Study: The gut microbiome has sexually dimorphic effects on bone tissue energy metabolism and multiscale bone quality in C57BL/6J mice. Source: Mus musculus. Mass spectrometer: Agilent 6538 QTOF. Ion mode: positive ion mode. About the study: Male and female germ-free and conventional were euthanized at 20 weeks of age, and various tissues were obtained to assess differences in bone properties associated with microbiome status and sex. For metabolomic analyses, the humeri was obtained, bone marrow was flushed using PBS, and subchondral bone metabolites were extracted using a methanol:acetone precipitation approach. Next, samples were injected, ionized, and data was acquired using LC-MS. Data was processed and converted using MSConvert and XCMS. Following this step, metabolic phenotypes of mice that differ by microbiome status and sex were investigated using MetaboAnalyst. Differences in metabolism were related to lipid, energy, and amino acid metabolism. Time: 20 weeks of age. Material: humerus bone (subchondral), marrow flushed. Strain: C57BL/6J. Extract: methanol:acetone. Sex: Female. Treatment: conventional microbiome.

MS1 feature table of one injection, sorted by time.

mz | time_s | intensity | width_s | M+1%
802.581 | 371 | 7.2e3 | 5 | -
124.175 | 375 | 5.0e3 | 23 | -
818.581 | 376 | 7.6e3 | 8 | -
108.077 | 376 | 7.0e3 | 132 | -
212.140 | 378 | 4.7e3 | 16 | -
220.064 | 378 | 4.2e3 | 12 | -
159.073 | 379 | 5.0e3 | 19 | -
812.533 | 379 | 4.4e3 | 14 | -
167.152 | 379 | 2.9e3 | 12 | -
909.534 | 379 | 2.9e3 | 14 | -
113.068 | 380 | 5.8e3 | 19 | -
122.903 | 380 | 4.3e3 | 15 | -
124.229 | 380 | 3.1e3 | 11 | -
839.590 | 382 | 3.1e3 | 5 | -
780.536 | 382 | 2.7e3 | 7 | -
123.154 | 382 | 2.5e3 | 12 | -
139.100 | 383 | 5.6e3 | 23 | -
627.526 | 384 | 2.8e3 | 10 | -
141.933 | 384 | 2.4e3 | 7 | -
117.987 | 386 | 3.1e3 | 7 | -
117.957 | 386 | 2.5e3 | 10 | -
101.976 | 387 | 6.4e3 | 5 | -
217.103 | 387 | 6.0e3 | 20 | -
120.907 | 388 | 6.9e3 | 63 | -
107.965 | 388 | 5.4e3 | 16 | -
113.935 | 388 | 5.3e3 | 18 | -
568.289 | 390 | 6.0e3 | 5 | -
557.825 | 391 | 6.2e3 | 5 | -
137.962 | 391 | 6.1e3 | 25 | -
128.960 | 393 | 4.7e3 | 22 | -
399.847 | 395 | 7.3e3 | 7 | -
799.657 | 395 | 7.1e3 | 5 | -
851.628 | 395 | 6.4e3 | 7 | -
101.972 | 395 | 5.7e3 | 11 | -
893.611 | 395 | 4.1e3 | 5 | -
405.318 | 397 | 7.5e3 | 5 | -
147.087 | 397 | 6.7e3 | 241 | -
126.997 | 399 | 7.0e3 | 48 | -
783.503 | 402 | 5.7e3 | 5 | -
124.998 | 402 | 5.5e3 | 11 | -
